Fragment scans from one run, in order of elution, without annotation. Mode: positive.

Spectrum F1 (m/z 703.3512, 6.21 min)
|mass|intensity|
|---:|---:|
|695.8402|157|
|425.1577|149|
|424.1560|256|
|295.1128|610|
|268.1193|241|
|267.1151|999|
|211.0518|165|
|180.0996|460|
|168.1015|177|
|110.0676|185|

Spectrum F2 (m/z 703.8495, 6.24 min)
|mass|intensity|
|---:|---:|
|703.8513|166|
|438.1701|128|
|309.1274|426|
|295.1101|189|
|285.1320|111|
|282.1324|167|
|281.1308|999|
|267.1151|343|
|214.0502|149|
|180.1013|365|

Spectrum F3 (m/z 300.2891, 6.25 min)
|mass|intensity|
|---:|---:|
|300.2888|999|
|273.1575|181|
|258.1510|155|
|223.0891|205|
|189.0876|183|
|188.1644|213|
|184.0748|155|
|158.1913|326|
|151.0961|175|
|107.0499|317|

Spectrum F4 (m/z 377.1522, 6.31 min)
|mass|intensity|
|---:|---:|
|341.1830|152|
|299.1279|130|
|259.1049|132|
|258.0962|155|
|207.0887|513|
|206.0809|134|
|193.0818|166|
|192.0779|999|
|180.0754|187|
|131.0822|152|

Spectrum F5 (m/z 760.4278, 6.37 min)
|mass|intensity|
|---:|---:|
|760.4261|262|
|472.2509|59|
|469.2518|121|
|468.2496|312|
|460.2448|57|
|457.2495|32|
|456.2456|47|
|344.1681|255|
|343.1649|999|
|180.1009|127|

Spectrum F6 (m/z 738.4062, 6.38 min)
|mass|intensity|
|---:|---:|
|435.2332|97|
|434.2279|242|
|309.1409|54|
|305.1862|144|
|181.1057|154|
|180.1014|999|

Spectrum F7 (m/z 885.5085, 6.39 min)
|mass|intensity|
|---:|---:|
|885.5088|999|
|760.4241|330|
|593.3334|820|
|469.2540|474|
|468.2499|984|
|423.1672|384|
|343.1685|418|
|207.0931|490|
|180.1028|780|
|155.0688|391|

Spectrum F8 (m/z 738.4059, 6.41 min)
|mass|intensity|
|---:|---:|
|595.3459|47|
|436.2253|59|
|435.2297|99|
|434.2264|347|
|309.1423|38|
|307.1244|33|
|305.1819|71|
|293.1854|46|
|181.1047|126|
|180.1014|999|

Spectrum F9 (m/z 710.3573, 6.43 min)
|mass|intensity|
|---:|---:|
|710.3600|139|
|438.1672|123|
|310.1278|70|
|309.1250|334|
|283.1292|61|
|282.1343|201|
|281.1307|999|
|225.0671|69|
|214.0520|70|
|110.0715|92|

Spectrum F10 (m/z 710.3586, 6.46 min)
|mass|intensity|
|---:|---:|
|710.3613|121|
|438.1691|133|
|310.1286|74|
|309.1259|349|
|283.1299|74|
|282.1327|181|
|281.1310|999|
|225.0701|74|
|214.0532|93|
|110.0717|153|

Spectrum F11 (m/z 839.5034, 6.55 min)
|mass|intensity|
|---:|---:|
|839.5039|725|
|715.4217|236|
|714.4141|229|
|548.3267|360|
|547.3256|999|
|521.3118|238|
|422.2428|708|
|298.1630|205|
|194.1175|225|
|180.0993|525|

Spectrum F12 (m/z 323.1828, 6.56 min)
|mass|intensity|
|---:|---:|
|323.1835|999|
|259.1057|64|
|255.1772|64|
|221.1413|75|
|217.1277|92|
|180.1010|130|
|131.0118|64|
|119.0889|111|
|117.0682|112|
|107.0877|68|

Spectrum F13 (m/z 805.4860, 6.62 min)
|mass|intensity|
|---:|---:|
|514.3091|373|
|513.3071|872|
|501.3059|124|
|388.2208|228|
|306.1877|96|
|305.1861|427|
|209.1288|392|
|181.1051|107|
|180.1017|999|
|148.1111|266|

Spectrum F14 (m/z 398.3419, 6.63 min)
|mass|intensity|
|---:|---:|
|398.3423|999|
|379.2888|58|
|357.1628|111|
|293.1143|67|
|291.1047|74|
|197.0586|60|
|180.1025|120|
|168.1041|97|
|116.0716|60|
|108.0815|60|

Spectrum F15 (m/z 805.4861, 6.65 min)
|mass|intensity|
|---:|---:|
|514.3093|186|
|513.3021|445|
|501.3169|156|
|388.2231|122|
|305.1828|427|
|210.1129|185|
|209.1285|235|
|180.1008|999|
|155.0707|260|
|148.1111|225|

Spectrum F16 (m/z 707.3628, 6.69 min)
|mass|intensity|
|---:|---:|
|707.3656|999|
|583.2870|153|
|582.2832|483|
|564.2748|191|
|457.1961|246|
|439.1832|186|
|344.1692|119|
|290.1024|129|
|281.1330|116|
|180.1014|127|

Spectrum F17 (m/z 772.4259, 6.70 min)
|mass|intensity|
|---:|---:|
|772.4247|999|
|648.3519|125|
|647.3404|331|
|482.2546|93|
|478.2301|118|
|357.1821|142|
|345.1688|95|
|303.1687|152|
|180.1009|209|
|155.0698|117|

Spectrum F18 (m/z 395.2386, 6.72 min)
|mass|intensity|
|---:|---:|
|395.2408|999|
|393.1860|66|
|377.2333|81|
|300.1659|63|
|272.1283|69|
|180.1052|154|
|175.1036|74|
|173.0821|73|
|168.0968|110|
|155.0710|149|

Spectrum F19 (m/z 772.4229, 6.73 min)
|mass|intensity|
|---:|---:|
|772.4305|999|
|649.3566|212|
|648.3414|288|
|647.3422|614|
|478.2356|254|
|359.1777|155|
|357.1826|187|
|303.1720|275|
|210.1190|199|
|180.1013|518|

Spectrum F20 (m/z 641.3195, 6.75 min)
|mass|intensity|
|---:|---:|
|517.2402|451|
|516.2347|999|
|431.1812|185|
|430.1695|171|
|429.1671|462|
|303.1703|172|
|303.1343|166|
|301.1539|285|
|281.1319|174|
|180.0994|205|

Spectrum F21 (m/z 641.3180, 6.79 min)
|mass|intensity|
|---:|---:|
|516.2388|999|
|486.2732|280|
|431.1834|500|
|429.1678|319|
|413.1810|368|
|320.1985|316|
|303.1300|533|
|301.1531|600|
|223.1066|297|
|180.1020|828|

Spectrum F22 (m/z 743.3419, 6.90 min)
|mass|intensity|
|---:|---:|
|439.1642|110|
|423.1521|94|
|421.1538|233|
|403.1431|170|
|375.1383|204|
|305.1851|86|
|235.0972|223|
|207.0892|374|
|181.1042|98|
|180.1010|999|

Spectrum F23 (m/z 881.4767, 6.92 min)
|mass|intensity|
|---:|---:|
|881.4741|877|
|879.4383|382|
|591.2930|359|
|590.3052|567|
|589.3015|622|
|464.2168|999|
|464.1606|427|
|180.1015|700|
|159.0871|393|
|155.0712|640|

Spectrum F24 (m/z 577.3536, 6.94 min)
|mass|intensity|
|---:|---:|
|577.3528|999|
|507.3375|83|
|506.3375|198|
|505.3322|615|
|450.1314|77|
|255.1475|84|
|180.1064|172|
|168.1026|169|
|123.0767|70|
|122.0728|74|

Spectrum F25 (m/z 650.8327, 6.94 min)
|mass|intensity|
|---:|---:|
|359.1686|210|
|358.1655|670|
|313.1510|171|
|309.1237|187|
|305.1825|198|
|298.1417|283|
|281.1306|305|
|214.0516|252|
|181.1038|231|
|180.1004|999|

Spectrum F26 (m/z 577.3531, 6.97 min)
|mass|intensity|
|---:|---:|
|577.3522|999|
|575.3026|62|
|507.3500|51|
|506.3374|93|
|505.4203|39|
|505.3335|406|
|450.1539|44|
|373.1620|36|
|180.1006|82|
|168.1020|56|

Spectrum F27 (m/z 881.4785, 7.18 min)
|mass|intensity|
|---:|---:|
|881.4812|278|
|590.3032|156|
|589.2997|501|
|466.2232|133|
|465.2217|255|
|464.2178|999|
|235.0959|122|
|207.0851|126|
|180.1032|193|
|155.0710|160|

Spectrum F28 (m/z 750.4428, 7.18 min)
|mass|intensity|
|---:|---:|
|748.3723|66|
|459.2637|73|
|458.2628|96|
|305.1841|240|
|181.1069|116|
|180.1022|999|
|166.0858|366|
|155.0722|89|
|154.0916|85|
|120.0811|80|

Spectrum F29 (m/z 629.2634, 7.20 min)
|mass|intensity|
|---:|---:|
|345.1434|437|
|333.1442|320|
|298.1276|282|
|297.1232|999|
|280.1153|259|
|279.1132|723|
|273.1245|332|
|253.1306|484|
|164.0681|294|
|120.0805|300|

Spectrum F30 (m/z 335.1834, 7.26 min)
|mass|intensity|
|---:|---:|
|335.1845|999|
|274.1024|101|
|257.2338|171|
|207.0923|105|
|173.0907|91|
|162.0991|96|
|138.0922|96|
|136.9919|92|
|117.0748|92|
|93.0964|94|

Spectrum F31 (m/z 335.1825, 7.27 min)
|mass|intensity|
|---:|---:|
|335.1840|999|
|311.0309|151|
|213.1682|197|
|210.1163|226|
|183.0792|147|
|180.1021|219|
|159.1206|235|
|147.1132|270|
|120.0832|217|
|119.0856|200|

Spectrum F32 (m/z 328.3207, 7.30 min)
|mass|intensity|
|---:|---:|
|328.3203|999|
|189.1664|37|
|188.1643|206|
|187.2251|35|
|186.2195|153|
|186.1489|31|
|171.1546|14|
|170.1533|51|
|137.0570|13|
|133.0981|12|

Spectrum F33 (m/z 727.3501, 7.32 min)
|mass|intensity|
|---:|---:|
|423.1697|154|
|405.1578|75|
|377.1516|100|
|305.1863|58|
|235.0964|69|
|208.0945|51|
|207.0914|301|
|192.0798|98|
|181.1044|93|
|180.1019|999|

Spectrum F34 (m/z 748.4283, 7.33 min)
|mass|intensity|
|---:|---:|
|457.2534|167|
|456.2509|760|
|332.1653|96|
|331.1662|384|
|305.1808|151|
|207.0934|58|
|181.1044|172|
|180.1019|999|
|155.0693|99|
|152.0667|69|

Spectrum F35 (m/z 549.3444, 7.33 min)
|mass|intensity|
|---:|---:|
|300.1784|50|
|299.1759|66|
|258.1670|69|
|257.1642|326|
|181.1051|141|
|180.1016|999|
|150.0896|52|
|134.0963|215|
|132.0822|56|
|124.0772|52|

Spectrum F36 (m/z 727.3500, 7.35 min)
|mass|intensity|
|---:|---:|
|425.1661|56|
|424.1713|54|
|423.1697|118|
|405.1596|78|
|377.1530|106|
|235.0982|62|
|207.0916|343|
|192.0806|102|
|181.1040|107|
|180.1020|999|

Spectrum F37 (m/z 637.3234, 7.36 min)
|mass|intensity|
|---:|---:|
|635.3965|89|
|563.3771|72|
|482.1596|56|
|346.1469|175|
|345.1443|999|
|341.1811|67|
|226.1107|53|
|180.1016|330|
|168.1036|79|
|151.0720|60|

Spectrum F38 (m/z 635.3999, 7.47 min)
|mass|intensity|
|---:|---:|
|635.3975|999|
|564.3759|68|
|563.3771|303|
|510.2194|42|
|462.3162|44|
|367.1524|80|
|346.1422|51|
|345.1459|143|
|189.1044|43|
|180.1014|86|

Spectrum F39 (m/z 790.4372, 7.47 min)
|mass|intensity|
|---:|---:|
|498.3176|146|
|498.2556|367|
|373.1739|288|
|305.1868|303|
|275.1750|144|
|224.0911|175|
|180.1018|999|
|162.0925|231|
|155.0681|154|
|150.0858|145|

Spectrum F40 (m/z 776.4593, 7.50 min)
|mass|intensity|
|---:|---:|
|486.2882|71|
|485.2821|320|
|484.2809|777|
|360.1990|63|
|359.1961|266|
|305.1848|94|
|303.1688|60|
|181.1043|116|
|180.1013|999|
|126.0917|41|

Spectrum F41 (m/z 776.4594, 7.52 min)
|mass|intensity|
|---:|---:|
|486.2856|55|
|485.2833|278|
|484.2816|747|
|360.2000|67|
|359.1965|213|
|306.1875|34|
|305.1851|101|
|303.1709|49|
|181.1051|106|
|180.1016|999|

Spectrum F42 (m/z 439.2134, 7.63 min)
|mass|intensity|
|---:|---:|
|249.1060|126|
|235.0990|280|
|208.0934|225|
|207.0914|999|
|206.0814|167|
|192.0713|140|
|191.0679|112|
|190.0647|294|
|180.0798|385|
|178.0764|146|

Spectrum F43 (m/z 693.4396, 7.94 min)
|mass|intensity|
|---:|---:|
|693.4404|999|
|623.4193|45|
|622.4177|78|
|621.4192|183|
|523.3170|42|
|413.2668|66|
|303.1701|44|
|207.0858|60|
|199.1543|48|
|180.1013|42|

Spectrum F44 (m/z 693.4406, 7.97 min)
|mass|intensity|
|---:|---:|
|693.4410|999|
|691.5259|82|
|622.4218|106|
|621.4187|210|
|568.3717|67|
|413.2646|69|
|361.2377|95|
|356.2176|109|
|303.2218|87|
|180.0973|81|

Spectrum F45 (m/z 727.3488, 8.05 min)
|mass|intensity|
|---:|---:|
|423.1691|129|
|407.1551|155|
|406.1604|123|
|405.1584|353|
|377.1528|184|
|235.0971|107|
|208.0938|79|
|207.0915|471|
|181.1045|107|
|180.1016|999|

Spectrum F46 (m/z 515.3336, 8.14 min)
|mass|intensity|
|---:|---:|
|513.3521|646|
|513.3227|736|
|430.2090|656|
|211.1070|580|
|209.1132|757|
|207.0881|999|
|192.1781|585|
|177.1247|651|
|159.1204|913|
|105.0663|605|

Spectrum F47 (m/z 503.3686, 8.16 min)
|mass|intensity|
|---:|---:|
|503.3655|999|
|501.3661|378|
|501.3324|235|
|486.3585|168|
|181.1003|158|
|180.0983|180|
|165.0890|220|
|149.0965|171|
|133.1027|159|
|107.0826|165|

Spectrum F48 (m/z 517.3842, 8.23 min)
|mass|intensity|
|---:|---:|
|517.3873|999|
|515.3602|245|
|500.3320|60|
|488.3777|106|
|487.3789|168|
|336.2255|56|
|233.1138|57|
|206.0945|52|
|197.1318|51|
|141.0651|66|

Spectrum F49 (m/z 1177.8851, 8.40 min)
|mass|intensity|
|---:|---:|
|786.5980|59|
|785.5944|155|
|376.2935|55|
|375.2902|205|
|359.2863|35|
|358.2834|278|
|357.2817|999|
|339.2690|67|

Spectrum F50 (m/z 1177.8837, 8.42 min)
|mass|intensity|
|---:|---:|
|786.5964|50|
|785.5923|80|
|376.2925|39|
|375.2896|152|
|359.2855|30|
|358.2825|237|
|357.2807|999|
|339.2679|57|

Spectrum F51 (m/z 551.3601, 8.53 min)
|mass|intensity|
|---:|---:|
|305.1843|49|
|261.1979|39|
|259.1776|80|
|181.1037|145|
|180.1017|999|
|137.1154|33|
|136.1123|306|
|126.0924|41|

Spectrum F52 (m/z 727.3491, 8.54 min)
|mass|intensity|
|---:|---:|
|423.1694|337|
|405.1573|237|
|377.1512|223|
|305.1860|999|
|245.1647|173|
|235.0972|180|
|207.0913|958|
|192.0802|386|
|180.1013|643|
|166.0878|222|

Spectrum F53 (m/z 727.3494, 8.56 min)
|mass|intensity|
|---:|---:|
|423.1703|230|
|405.1576|201|
|377.1547|162|
|306.1876|190|
|305.1849|999|
|245.1644|178|
|207.0913|979|
|192.0799|331|
|180.1022|633|
|166.0866|353|

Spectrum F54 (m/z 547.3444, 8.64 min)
|mass|intensity|
|---:|---:|
|545.3430|309|
|302.1598|125|
|301.1539|907|
|259.1823|452|
|180.0979|121|
|137.1170|147|
|136.1109|999|
|135.1060|125|
|134.0947|179|
|121.0896|135|

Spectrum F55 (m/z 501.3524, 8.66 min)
|mass|intensity|
|---:|---:|
|501.3555|999|
|499.3436|226|
|485.3578|228|
|463.3470|115|
|335.1329|102|
|302.1870|173|
|291.1630|115|
|209.1332|107|
|201.1627|129|
|138.0966|128|

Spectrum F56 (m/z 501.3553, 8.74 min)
|mass|intensity|
|---:|---:|
|501.3527|999|
|499.3345|139|
|337.2635|94|
|323.2568|201|
|263.1915|76|
|207.0898|76|
|143.0764|98|
|133.1006|116|
|109.1005|88|
|95.0836|91|

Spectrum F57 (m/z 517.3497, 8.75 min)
|mass|intensity|
|---:|---:|
|517.3471|998|
|515.3323|999|
|514.3376|191|
|499.3549|177|
|498.3195|197|
|497.3192|296|
|471.3310|151|
|191.1777|154|
|151.0815|178|
|131.0854|180|

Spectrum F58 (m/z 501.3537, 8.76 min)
|mass|intensity|
|---:|---:|
|501.3523|999|
|499.3417|152|
|485.3473|96|
|374.1862|73|
|337.2722|126|
|323.2505|73|
|211.1473|76|
|187.1500|98|
|177.1703|71|
|101.0596|86|

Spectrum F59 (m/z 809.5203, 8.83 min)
|mass|intensity|
|---:|---:|
|809.5266|999|
|737.5012|198|
|531.1890|60|
|376.2397|73|
|375.2609|63|
|173.0776|73|
|164.0639|77|
|155.0699|190|
|131.0757|92|
|107.0858|61|

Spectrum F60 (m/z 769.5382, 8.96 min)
|mass|intensity|
|---:|---:|
|733.5121|204|
|716.5104|150|
|715.5115|420|
|626.4439|156|
|609.4303|270|
|608.4312|490|
|591.4233|428|
|590.4199|999|
|328.1520|260|
|165.0918|299|

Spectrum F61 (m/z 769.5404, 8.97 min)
|mass|intensity|
|---:|---:|
|716.5114|119|
|715.5102|178|
|626.4528|120|
|609.4485|294|
|608.4252|341|
|591.4258|353|
|590.4211|999|
|328.1549|137|
|165.0919|322|
|151.0784|123|

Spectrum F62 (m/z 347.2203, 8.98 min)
|mass|intensity|
|---:|---:|
|347.2212|241|
|331.2630|762|
|303.3163|249|
|303.2689|999|
|191.1440|445|
|179.1450|241|
|147.1143|264|
|145.1009|243|
|135.1131|405|
|107.0873|348|

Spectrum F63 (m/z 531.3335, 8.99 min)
|mass|intensity|
|---:|---:|
|531.3306|999|
|529.3461|227|
|513.3216|426|
|396.6805|184|
|332.1783|165|
|295.2584|165|
|259.1772|165|
|208.1002|184|
|207.0942|197|
|147.1175|182|

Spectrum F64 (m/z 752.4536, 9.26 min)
|mass|intensity|
|---:|---:|
|749.5031|134|
|309.0933|132|
|308.0922|999|
|293.2062|168|
|234.0674|130|
|233.0579|123|
|179.0490|538|
|166.0880|117|
|165.0910|292|
|162.0207|226|

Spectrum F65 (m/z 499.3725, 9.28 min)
|mass|intensity|
|---:|---:|
|499.3691|999|
|497.3683|205|
|497.3516|163|
|497.3366|207|
|496.3216|142|
|469.3602|118|
|337.2702|270|
|207.0827|123|
|145.0996|122|
|135.1180|181|

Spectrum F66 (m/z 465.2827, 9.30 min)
|mass|intensity|
|---:|---:|
|465.2810|365|
|391.2420|469|
|203.1372|587|
|201.1266|317|
|190.1308|308|
|189.1251|726|
|175.1146|645|
|173.1379|337|
|171.1028|334|
|149.0943|999|

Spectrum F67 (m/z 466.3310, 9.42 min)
|mass|intensity|
|---:|---:|
|309.2548|182|
|191.1043|121|
|190.1288|160|
|189.1578|119|
|189.1269|999|
|175.1115|166|
|174.1048|142|
|150.0988|139|
|149.0960|890|
|145.1002|113|

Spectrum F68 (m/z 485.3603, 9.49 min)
|mass|intensity|
|---:|---:|
|485.3601|999|
|483.3439|156|
|423.3260|117|
|361.1709|128|
|324.1809|157|
|322.2583|117|
|232.1390|138|
|187.0374|231|
|149.0974|133|
|137.0991|139|

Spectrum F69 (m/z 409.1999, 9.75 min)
|mass|intensity|
|---:|---:|
|409.1968|999|
|394.1995|112|
|363.2228|257|
|351.1547|139|
|337.2009|114|
|257.0775|119|
|155.0688|224|
|153.0559|112|
|149.0965|223|
|109.1038|145|

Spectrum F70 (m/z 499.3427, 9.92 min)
|mass|intensity|
|---:|---:|
|497.3598|999|
|470.3701|307|
|469.3731|250|
|456.3167|462|
|455.3076|708|
|213.1283|227|
|165.0943|256|
|131.0845|278|
|119.0816|227|
|105.0715|221|

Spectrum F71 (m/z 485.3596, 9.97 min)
|mass|intensity|
|---:|---:|
|485.3607|999|
|361.1698|115|
|266.2778|109|
|229.0776|90|
|215.1871|91|
|207.1351|100|
|207.0946|91|
|189.1622|115|
|185.1404|91|
|149.0977|113|

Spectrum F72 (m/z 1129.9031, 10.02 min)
|mass|intensity|
|---:|---:|
|361.3015|41|
|360.2993|310|
|359.2981|999|
|342.2879|45|
|341.2843|161|
|323.2741|57|
|249.1851|40|
|195.1381|42|
|163.1480|37|
|149.1323|37|

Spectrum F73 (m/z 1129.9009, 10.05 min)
|mass|intensity|
|---:|---:|
|361.3005|36|
|360.2988|235|
|359.2963|999|
|342.2870|34|
|341.2845|129|
|323.2736|48|
|263.1994|35|
|209.1531|32|
|195.1382|40|
|149.1328|32|

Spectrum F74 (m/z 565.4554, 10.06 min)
|mass|intensity|
|---:|---:|
|360.2984|243|
|359.2955|999|
|341.2788|156|
|323.2726|243|
|203.1832|245|
|195.1389|249|
|167.1062|157|
|163.1503|338|
|149.1303|621|
|135.1148|271|

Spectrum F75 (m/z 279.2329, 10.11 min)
|mass|intensity|
|---:|---:|
|151.0289|33|
|150.0263|129|
|149.0235|999|
|121.0290|125|

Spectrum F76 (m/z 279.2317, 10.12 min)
|mass|intensity|
|---:|---:|
|150.0269|131|
|149.0950|32|
|149.0230|999|
|147.1187|31|
|145.1019|30|
|121.0294|120|
|107.0891|34|
|105.0711|31|
|95.0856|40|

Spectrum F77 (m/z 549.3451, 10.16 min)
|mass|intensity|
|---:|---:|
|259.1663|39|
|258.1690|183|
|257.1649|999|
|229.1684|52|
|180.1012|177|

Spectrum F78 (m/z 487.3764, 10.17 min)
|mass|intensity|
|---:|---:|
|487.3756|999|
|485.3669|132|
|471.3550|44|
|353.2053|65|
|319.2182|41|
|234.1689|48|
|171.0182|36|
|163.1513|43|
|149.0973|57|
|115.0769|38|

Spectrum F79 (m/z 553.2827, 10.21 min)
|mass|intensity|
|---:|---:|
|553.2822|999|
|551.3613|190|
|525.2914|124|
|510.2577|48|
|509.2514|146|
|481.2643|45|
|465.2332|62|
|453.2701|47|
|409.2495|48|
|353.1980|40|

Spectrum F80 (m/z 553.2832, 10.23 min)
|mass|intensity|
|---:|---:|
|553.2810|999|
|551.3534|230|
|536.2745|69|
|526.3016|90|
|525.2907|89|
|509.2609|120|
|481.2642|106|
|473.3465|82|
|431.2121|64|
|134.0953|71|

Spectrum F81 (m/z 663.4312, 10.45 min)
|mass|intensity|
|---:|---:|
|663.4324|999|
|661.3490|36|
|629.4394|37|
|606.4370|34|
|363.2209|34|
|361.1889|29|
|357.2363|44|
|328.2320|46|
|325.1804|31|
|291.2252|32|

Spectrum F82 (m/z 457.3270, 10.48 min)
|mass|intensity|
|---:|---:|
|341.2205|59|
|339.2212|75|
|166.0921|59|
|165.1242|53|
|165.0908|999|
|159.1185|73|
|149.0975|151|
|137.0977|92|
|109.1027|58|
|105.0695|61|

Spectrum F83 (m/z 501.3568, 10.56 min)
|mass|intensity|
|---:|---:|
|501.3589|999|
|499.3474|111|
|498.3850|37|
|480.3448|33|
|337.2715|32|
|281.2478|33|
|249.0130|33|
|165.0920|83|
|161.1292|43|
|107.0850|45|

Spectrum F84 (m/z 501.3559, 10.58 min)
|mass|intensity|
|---:|---:|
|501.3580|999|
|499.3444|157|
|498.3507|35|
|483.3381|52|
|355.2213|36|
|351.2513|38|
|323.0156|33|
|321.2403|30|
|245.1915|30|
|208.1378|35|

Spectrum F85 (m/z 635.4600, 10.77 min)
|mass|intensity|
|---:|---:|
|635.4597|419|
|373.2284|541|
|356.2175|224|
|355.2175|999|
|337.2703|140|
|337.2065|323|
|335.1224|160|
|328.2339|250|
|327.2275|238|
|321.2332|277|

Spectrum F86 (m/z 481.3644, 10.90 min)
|mass|intensity|
|---:|---:|
|481.3629|999|
|479.3315|173|
|377.2351|209|
|321.2791|340|
|233.2241|139|
|201.1655|136|
|187.0659|165|
|165.0900|336|
|149.0974|143|
|140.0664|163|

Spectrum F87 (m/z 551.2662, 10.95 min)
|mass|intensity|
|---:|---:|
|551.2678|999|
|536.2388|114|
|525.2685|49|
|524.2744|104|
|523.2728|350|
|508.2427|44|
|496.2808|45|
|495.2791|100|
|451.2582|52|
|131.0743|65|

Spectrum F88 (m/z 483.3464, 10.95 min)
|mass|intensity|
|---:|---:|
|483.3478|999|
|481.3587|123|
|377.2370|85|
|319.2607|402|
|207.1725|111|
|165.0926|105|
|134.1041|95|
|133.0817|86|
|121.0629|98|
|111.0424|83|

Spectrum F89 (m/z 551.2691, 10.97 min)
|mass|intensity|
|---:|---:|
|551.2678|999|
|536.2451|75|
|524.2738|143|
|523.2708|367|
|508.2548|71|
|495.2780|83|
|478.2524|66|
|451.2518|76|
|423.2620|70|
|131.0725|62|

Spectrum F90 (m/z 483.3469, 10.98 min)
|mass|intensity|
|---:|---:|
|483.3481|999|
|481.3704|91|
|481.3411|95|
|480.3041|64|
|383.3382|64|
|321.2772|83|
|319.2613|103|
|189.1581|81|
|175.1476|100|
|149.0940|70|

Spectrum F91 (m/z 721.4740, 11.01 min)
|mass|intensity|
|---:|---:|
|721.4761|999|
|701.4133|68|
|677.3741|68|
|674.4233|70|
|383.2378|77|
|277.2193|68|
|252.2670|71|
|237.1146|139|
|179.1452|64|
|119.0862|64|

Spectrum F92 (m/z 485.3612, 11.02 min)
|mass|intensity|
|---:|---:|
|485.3600|999|
|483.3460|924|
|389.2026|105|
|321.2747|257|
|319.2570|225|
|294.0612|123|
|269.1205|109|
|156.0826|137|
|149.0976|120|
|119.0872|115|

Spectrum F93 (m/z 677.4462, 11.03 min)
|mass|intensity|
|---:|---:|
|677.4482|999|
|619.4335|46|
|481.3675|46|
|363.2182|41|
|349.2052|34|
|344.2290|42|
|187.0931|33|
|180.1148|37|
|158.9716|32|
|115.9635|43|

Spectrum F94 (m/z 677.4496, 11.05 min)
|mass|intensity|
|---:|---:|
|677.4484|999|
|619.4291|82|
|523.2630|72|
|375.2407|76|
|327.2237|63|
|165.0640|55|
|152.0195|60|
|148.0050|55|
|133.0911|76|
|123.1152|57|

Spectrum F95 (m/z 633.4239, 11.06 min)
|mass|intensity|
|---:|---:|
|633.4186|999|
|631.4522|81|
|591.3481|59|
|575.4138|96|
|447.1741|53|
|328.2302|42|
|327.2260|59|
|321.2440|49|
|301.1415|60|
|149.0976|54|

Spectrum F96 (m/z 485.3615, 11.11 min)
|mass|intensity|
|---:|---:|
|485.3649|999|
|483.3480|208|
|482.3760|102|
|351.3032|92|
|321.2775|115|
|317.0238|91|
|187.0658|91|
|180.0984|114|
|161.1316|116|
|133.1023|138|

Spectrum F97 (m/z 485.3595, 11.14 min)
|mass|intensity|
|---:|---:|
|485.3585|999|
|483.3540|682|
|482.3554|730|
|450.2711|408|
|449.2625|624|
|369.1620|360|
|303.1474|380|
|217.1579|375|
|189.1693|509|
|137.1249|403|

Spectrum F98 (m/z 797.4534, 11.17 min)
|mass|intensity|
|---:|---:|
|407.1560|385|
|406.1632|261|
|405.1602|999|
|379.1490|180|
|378.1534|154|
|377.1548|563|
|235.0973|203|
|208.0945|163|
|207.0916|883|
|192.0814|265|

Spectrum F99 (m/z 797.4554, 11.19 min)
|mass|intensity|
|---:|---:|
|407.1611|224|
|406.1623|226|
|405.1605|999|
|379.1473|99|
|378.1567|127|
|377.1552|429|
|235.0997|188|
|208.0987|125|
|207.0914|624|
|192.0810|239|

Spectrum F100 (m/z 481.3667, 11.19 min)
|mass|intensity|
|---:|---:|
|481.3639|999|
|479.3287|207|
|451.4462|143|
|451.3591|347|
|397.2981|354|
|321.2818|150|
|319.2605|254|
|165.0907|235|
|149.0992|298|
|121.0998|181|

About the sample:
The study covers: Homo sapiens, Rattus norvegicus
MS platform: maXis
Preparation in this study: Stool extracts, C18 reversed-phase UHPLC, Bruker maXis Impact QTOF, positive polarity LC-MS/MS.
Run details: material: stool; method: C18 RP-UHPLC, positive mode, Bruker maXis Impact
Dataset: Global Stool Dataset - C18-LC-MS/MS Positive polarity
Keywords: Stool
